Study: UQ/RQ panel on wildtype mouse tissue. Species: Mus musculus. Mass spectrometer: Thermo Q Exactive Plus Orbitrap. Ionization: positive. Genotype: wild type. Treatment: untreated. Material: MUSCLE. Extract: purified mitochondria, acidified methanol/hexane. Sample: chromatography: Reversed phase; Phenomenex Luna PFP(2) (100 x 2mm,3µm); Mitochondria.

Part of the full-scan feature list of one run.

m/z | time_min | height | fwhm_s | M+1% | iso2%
928.773 | 0.48 | 7.0e4 | 3 | 55 | 20
900.744 | 0.48 | 5.9e4 | 4 | 63 | -
792.556 | 0.48 | 2.6e5 | 5 | 50 | 17
807.574 | 0.67 | 7.0e4 | 95 | - | -
840.568 | 0.86 | 7.3e4 | 2 | 48 | 17
796.550 | 0.88 | 1.2e5 | 2 | 47 | 15
768.539 | 0.89 | 9.2e5 | 2 | 49 | 13
751.513 | 0.89 | 2.7e5 | 1 | - | -
752.516 | 0.89 | 2.7e5 | 2 | 35 | -
773.494 | 0.89 | 2.0e5 | 2 | 48 | 14
708.491 | 0.91 | 2.5e5 | 2 | 38 | 11
664.463 | 0.94 | 3.4e5 | 2 | 38 | 9
620.438 | 0.96 | 3.4e5 | 2 | 36 | 8
644.496 | 1.02 | 6.9e4 | 3 | 41 | 10
600.469 | 1.06 | 8.1e4 | 3 | 52 | 13
658.511 | 1.17 | 8.7e4 | 3 | 40 | -
614.485 | 1.21 | 1.5e5 | 3 | 38 | 11
793.558 | 1.33 | 2.4e5 | 74 | - | -
792.555 | 1.35 | 4.6e5 | 76 | - | -
794.562 | 1.38 | 7.2e4 | 77 | - | -
628.499 | 1.41 | 7.3e4 | 3 | 35 | -
768.555 | 2.00 | 7.9e4 | 83 | - | -
619.500 | 2.63 | 1.3e5 | 4 | - | -
782.570 | 2.63 | 9.3e4 | 6 | 46 | -
756.552 | 2.63 | 6.2e4 | 4 | 49 | -
734.570 | 3.91 | 7.7e5 | 6 | 43 | 11
760.585 | 3.91 | 3.9e5 | 6 | 47 | -
782.569 | 3.91 | 2.2e5 | 4 | 46 | -
786.603 | 3.91 | 2.1e5 | 5 | 52 | -
756.553 | 3.91 | 1.9e5 | 4 | 47 | -
762.604 | 3.91 | 1.9e5 | 6 | 37 | -
758.570 | 3.91 | 1.8e5 | 5 | 44 | -
810.598 | 3.91 | 1.3e5 | 4 | 48 | -
784.585 | 3.91 | 8.7e4 | 4 | 42 | -
815.701 | 3.91 | 8.6e4 | 12 | 44 | 15
732.559 | 3.91 | 8.2e4 | 18 | - | -
675.567 | 3.91 | 8.0e4 | 3 | 48 | -
813.681 | 3.91 | 6.1e4 | 11 | - | -
804.552 | 3.91 | 5.3e4 | 3 | 47 | -
886.765 | 3.91 | 5.1e4 | 6 | 56 | 22
858.707 | 3.91 | 4.9e4 | 8 | 48 | -
806.570 | 3.92 | 2.9e5 | 5 | 51 | -
788.621 | 3.92 | 2.2e5 | 6 | 46 | -
808.584 | 3.92 | 1.9e5 | 4 | 41 | -
928.775 | 3.92 | 1.6e5 | 12 | 55 | 22
900.743 | 3.92 | 1.3e5 | 11 | 61 | -
902.757 | 3.92 | 7.5e4 | 12 | 46 | -
954.790 | 3.92 | 7.4e4 | 11 | 61 | 21
830.564 | 3.92 | 7.0e4 | 4 | 46 | -
780.558 | 3.92 | 6.2e4 | 5 | 54 | -
828.548 | 3.92 | 5.6e4 | 4 | 51 | -
718.577 | 3.92 | 5.4e4 | 4 | 46 | 75
926.762 | 3.92 | 5.2e4 | 11 | 63 | -
790.555 | 3.93 | 8.6e4 | 208 | 47 | -
836.529 | 3.98 | 6.6e4 | 7 | 51 | -
730.574 | 4.00 | 8.4e4 | 14 | 48 | -
766.547 | 4.00 | 8.4e4 | 20 | 42 | -
793.567 | 4.01 | 6.0e4 | 17 | - | -
728.564 | 4.01 | 6.0e4 | 10 | 58 | -
794.576 | 4.02 | 9.4e4 | 18 | 39 | -
744.565 | 4.02 | 5.6e4 | 10 | - | -
752.551 | 4.03 | 5.8e4 | 9 | 43 | -
776.568 | 4.03 | 4.9e4 | 13 | - | -
628.196 | 4.09 | 1.4e6 | 2 | 59 | 45
677.511 | 4.09 | 5.3e4 | 8 | - | -
812.508 | 4.10 | 2.7e5 | 8 | 55 | 19
817.460 | 4.10 | 9.0e4 | 10 | 53 | -
840.539 | 4.10 | 8.9e4 | 11 | 55 | 30
634.455 | 4.11 | 1.1e5 | 13 | 64 | -
658.508 | 4.11 | 7.8e4 | 14 | 48 | -
648.390 | 4.12 | 9.1e5 | 3 | 44 | 11
676.419 | 4.12 | 2.8e5 | 4 | - | -
716.552 | 4.12 | 9.6e4 | 17 | 43 | 24
644.500 | 4.12 | 8.7e4 | 30 | - | -
906.557 | 4.12 | 8.2e4 | 9 | 59 | -
600.473 | 4.12 | 6.7e4 | 14 | - | -
722.509 | 4.13 | 1.1e5 | 15 | 49 | -
702.538 | 4.13 | 5.8e4 | 16 | 60 | -
610.624 | 4.14 | 8.4e4 | 11 | 41 | -
614.483 | 4.14 | 8.4e4 | 15 | 44 | -
730.556 | 4.14 | 6.1e4 | 4 | - | -
616.465 | 4.14 | 4.9e4 | 9 | - | -
672.522 | 4.15 | 1.6e5 | 7 | 41 | -
628.501 | 4.15 | 1.4e5 | 14 | - | -
700.552 | 4.15 | 8.3e4 | 9 | 53 | -
723.047 | 4.15 | 4.7e4 | 12 | - | -
870.541 | 4.16 | 2.4e5 | 2 | 56 | -
678.483 | 4.16 | 1.2e5 | 19 | 40 | -
677.492 | 4.16 | 8.8e4 | 4 | - | -
686.535 | 4.16 | 8.7e4 | 10 | - | -
688.520 | 4.16 | 8.1e4 | 12 | 54 | -
744.582 | 4.16 | 6.4e4 | 15 | 54 | -
751.569 | 4.16 | 5.8e4 | 9 | - | -
621.448 | 4.16 | 5.5e4 | 12 | 47 | -
665.007 | 4.16 | 4.9e4 | 11 | - | -
949.648 | 4.16 | 4.8e4 | 2 | - | -
632.367 | 4.17 | 1.2e5 | 3 | - | -
694.027 | 4.17 | 4.9e4 | 14 | - | -
648.983 | 4.18 | 6.3e4 | 12 | - | -
606.471 | 4.19 | 6.6e4 | 10 | 58 | -
809.609 | 4.19 | 5.6e4 | 4 | 57 | -
752.062 | 4.19 | 5.4e4 | 7 | - | -
631.363 | 4.20 | 2.8e5 | 8 | - | -
620.437 | 4.20 | 1.4e5 | 19 | - | -
974.656 | 4.20 | 7.1e4 | 3 | - | -
619.459 | 4.21 | 7.4e4 | 12 | 67 | -
934.568 | 4.22 | 1.3e5 | 6 | 60 | 22
856.521 | 4.22 | 1.1e5 | 10 | - | -
736.045 | 4.22 | 8.4e4 | 11 | 32 | -
612.505 | 4.22 | 7.3e4 | 17 | - | -
964.625 | 4.22 | 6.8e4 | 3 | - | -
616.467 | 4.22 | 6.6e4 | 17 | - | -
610.502 | 4.22 | 4.8e4 | 10 | - | -
632.395 | 4.23 | 4.1e6 | 2 | 44 | -
615.369 | 4.23 | 3.0e6 | 3 | 43 | 11
660.425 | 4.23 | 1.7e6 | 2 | - | -
648.481 | 4.23 | 1.1e5 | 11 | - | -
638.353 | 4.23 | 6.6e4 | 2 | 58 | -
693.544 | 4.23 | 6.3e4 | 4 | - | -
702.215 | 4.24 | 1.7e6 | 2 | 65 | 53
607.392 | 4.24 | 1.3e6 | 2 | 41 | -
641.367 | 4.24 | 2.4e5 | 35 | 31 | 12
685.394 | 4.24 | 2.0e5 | 28 | 38 | -
603.453 | 4.24 | 1.7e5 | 12 | - | -
729.418 | 4.24 | 1.5e5 | 35 | - | -
706.522 | 4.24 | 1.3e5 | 11 | 67 | -
677.501 | 4.24 | 1.1e5 | 2 | 74 | -
773.445 | 4.24 | 9.6e4 | 18 | - | -
681.485 | 4.24 | 9.1e4 | 14 | - | -
793.585 | 4.24 | 8.9e4 | 12 | 75 | -
633.491 | 4.24 | 8.6e4 | 13 | - | -
822.606 | 4.24 | 7.0e4 | 10 | 75 | -
701.407 | 4.24 | 6.3e4 | 13 | - | -
751.579 | 4.24 | 5.9e4 | 3 | - | -
643.522 | 4.24 | 5.6e4 | 4 | - | -
684.556 | 4.24 | 5.4e4 | 7 | - | -
702.541 | 4.24 | 5.3e4 | 4 | - | -
728.592 | 4.24 | 5.1e4 | 4 | - | -
851.625 | 4.24 | 5.1e4 | 11 | 86 | -
838.635 | 4.24 | 5.1e4 | 11 | 63 | -
742.575 | 4.24 | 4.9e4 | 5 | - | -
662.008 | 4.25 | 2.1e5 | 10 | 23 | -
603.966 | 4.25 | 1.2e5 | 13 | - | -
764.560 | 4.25 | 1.1e5 | 15 | 79 | -
735.551 | 4.25 | 1.1e5 | 11 | - | -
665.454 | 4.25 | 8.4e4 | 4 | - | -
736.546 | 4.25 | 7.8e4 | 14 | - | -
674.519 | 4.25 | 6.8e4 | 6 | - | -
621.436 | 4.25 | 5.7e4 | 7 | - | -
909.684 | 4.25 | 5.3e4 | 7 | - | -
880.633 | 4.25 | 5.2e4 | 6 | - | -
809.625 | 4.25 | 4.7e4 | 4 | - | -
623.386 | 4.26 | 1.4e5 | 4 | - | -
826.695 | 4.26 | 7.7e4 | 2 | - | -
640.544 | 4.26 | 6.1e4 | 5 | - | -
962.631 | 4.27 | 1.8e5 | 6 | 63 | 24
604.459 | 4.27 | 6.3e4 | 12 | - | -
656.513 | 4.28 | 1.2e5 | 7 | 58 | -
600.467 | 4.28 | 7.9e4 | 4 | - | -
727.435 | 4.28 | 6.4e4 | 2 | - | -
786.472 | 4.29 | 1.5e5 | 4 | - | -
690.528 | 4.30 | 3.1e5 | 10 | 78 | -
719.548 | 4.30 | 3.0e5 | 10 | 83 | -
661.511 | 4.30 | 2.8e5 | 11 | 40 | -
632.484 | 4.30 | 2.4e5 | 12 | 68 | -
634.451 | 4.30 | 7.2e4 | 24 | - | -
665.435 | 4.31 | 7.9e5 | 2 | - | -
682.456 | 4.31 | 6.5e5 | 2 | - | -
710.489 | 4.31 | 4.9e5 | 2 | 49 | -
748.569 | 4.31 | 2.7e5 | 9 | 49 | -
667.440 | 4.31 | 8.7e4 | 3 | - | -
608.555 | 4.31 | 6.6e4 | 4 | 63 | -
738.505 | 4.31 | 5.6e4 | 4 | - | -
730.555 | 4.31 | 5.4e4 | 15 | - | -
619.412 | 4.32 | 1.0e6 | 2 | - | -
647.421 | 4.32 | 4.4e5 | 3 | - | -
636.441 | 4.32 | 2.1e5 | 3 | - | -
649.421 | 4.32 | 5.7e4 | 8 | - | -
601.476 | 4.32 | 4.9e4 | 2 | - | -
638.573 | 4.33 | 4.7e4 | 6 | - | -
695.444 | 4.34 | 1.5e6 | 2 | - | -
712.470 | 4.34 | 1.2e6 | 2 | - | -
740.500 | 4.34 | 7.5e5 | 2 | 48 | -
749.070 | 4.34 | 2.6e5 | 8 | 50 | -
714.468 | 4.34 | 1.4e5 | 4 | - | -
768.519 | 4.34 | 1.0e5 | 2 | - | -
733.403 | 4.34 | 8.7e4 | 2 | - | -
666.595 | 4.34 | 6.8e4 | 3 | 42 | -
628.508 | 4.34 | 6.1e4 | 9 | 64 | -
721.055 | 4.34 | 5.5e4 | 10 | - | -
679.450 | 4.36 | 8.4e6 | 2 | 47 | 12
696.473 | 4.36 | 3.3e6 | 2 | 47 | 11
724.506 | 4.36 | 2.4e6 | 2 | 48 | 13
701.429 | 4.36 | 1.3e6 | 2 | 43 | -
776.233 | 4.36 | 1.2e6 | 3 | 76 | 57
717.411 | 4.36 | 3.8e5 | 4 | - | -
777.590 | 4.36 | 2.6e5 | 7 | 83 | -
806.610 | 4.36 | 2.0e5 | 7 | 92 | -
720.550 | 4.36 | 1.4e5 | 10 | - | -
767.516 | 4.36 | 9.8e4 | 4 | - | -
